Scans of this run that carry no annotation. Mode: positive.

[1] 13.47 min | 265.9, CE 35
168.0, 3; 191.1, 7; 249.1, 100

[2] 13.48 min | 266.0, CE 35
191.1, 6; 249.0, 100

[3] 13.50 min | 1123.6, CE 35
994.6, 6; 995.6, 4; 1065.6, 100; 1066.7, 54; 1067.7, 18; 1095.7, 3; 1105.7, 22; 1106.7, 14; 1107.7, 5

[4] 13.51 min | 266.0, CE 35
190.9, 5; 249.1, 100

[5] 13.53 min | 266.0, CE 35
249.1, 100

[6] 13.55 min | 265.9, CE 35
190.9, 3; 249.1, 100

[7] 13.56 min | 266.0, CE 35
249.1, 100

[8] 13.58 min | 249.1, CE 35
101.1, 6; 115.1, 30; 117.0, 14; 173.0, 100; 174.0, 4; 175.0, 5; 231.1, 5

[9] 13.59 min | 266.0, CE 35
224.1, 3; 249.1, 100

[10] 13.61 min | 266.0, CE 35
224.0, 3; 249.1, 100

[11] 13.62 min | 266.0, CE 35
224.0, 4; 249.2, 100

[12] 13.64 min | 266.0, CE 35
223.9, 5; 249.1, 100

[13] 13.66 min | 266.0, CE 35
224.0, 5; 249.0, 100

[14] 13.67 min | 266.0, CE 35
224.0, 4; 249.0, 100

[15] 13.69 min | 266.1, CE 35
224.1, 4; 249.1, 100

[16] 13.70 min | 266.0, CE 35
223.9, 5; 249.1, 100

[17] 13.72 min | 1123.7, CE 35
994.6, 8; 995.6, 4; 1037.7, 3; 1065.7, 100; 1066.7, 66; 1067.6, 19; 1095.6, 3; 1105.6, 25; 1106.6, 18; 1107.7, 5

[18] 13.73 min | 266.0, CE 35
224.0, 3; 249.1, 100

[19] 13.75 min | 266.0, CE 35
224.1, 4; 249.0, 100

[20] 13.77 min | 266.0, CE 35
249.1, 100

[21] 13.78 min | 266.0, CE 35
223.9, 3; 249.1, 100

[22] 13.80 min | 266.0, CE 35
249.0, 100

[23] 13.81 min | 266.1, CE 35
249.0, 100

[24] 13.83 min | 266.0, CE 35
249.0, 100

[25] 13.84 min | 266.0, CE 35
249.0, 100

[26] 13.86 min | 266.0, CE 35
249.1, 100

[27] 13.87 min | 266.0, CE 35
249.1, 100

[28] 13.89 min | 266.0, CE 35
249.0, 100

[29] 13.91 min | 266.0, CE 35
249.1, 100

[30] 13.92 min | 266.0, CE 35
249.0, 100

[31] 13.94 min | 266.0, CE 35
220.0, 3; 249.1, 100

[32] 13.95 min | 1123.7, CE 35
994.6, 8; 995.6, 4; 1037.8, 3; 1065.6, 100; 1066.6, 65; 1067.6, 22; 1095.6, 4; 1105.6, 28; 1106.6, 15; 1107.7, 5

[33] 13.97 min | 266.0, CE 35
249.0, 100

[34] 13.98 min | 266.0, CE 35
220.1, 4; 249.2, 100

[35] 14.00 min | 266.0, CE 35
220.0, 4; 249.0, 100

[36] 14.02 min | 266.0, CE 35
220.0, 3; 249.1, 100

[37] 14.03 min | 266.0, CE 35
249.0, 100

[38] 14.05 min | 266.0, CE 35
249.0, 100

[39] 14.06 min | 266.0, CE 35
249.1, 100

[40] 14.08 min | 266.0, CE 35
249.1, 100

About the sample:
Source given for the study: Lotus japonicus
Instrument: LTQ-FT (Thermo Fisher Scientific)
Sample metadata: organism: Lotus japonicus; ecotype: B-129; tissue: leaf
Study: Metabolic profiling of flavonoids in Lotus japonicus
Accession: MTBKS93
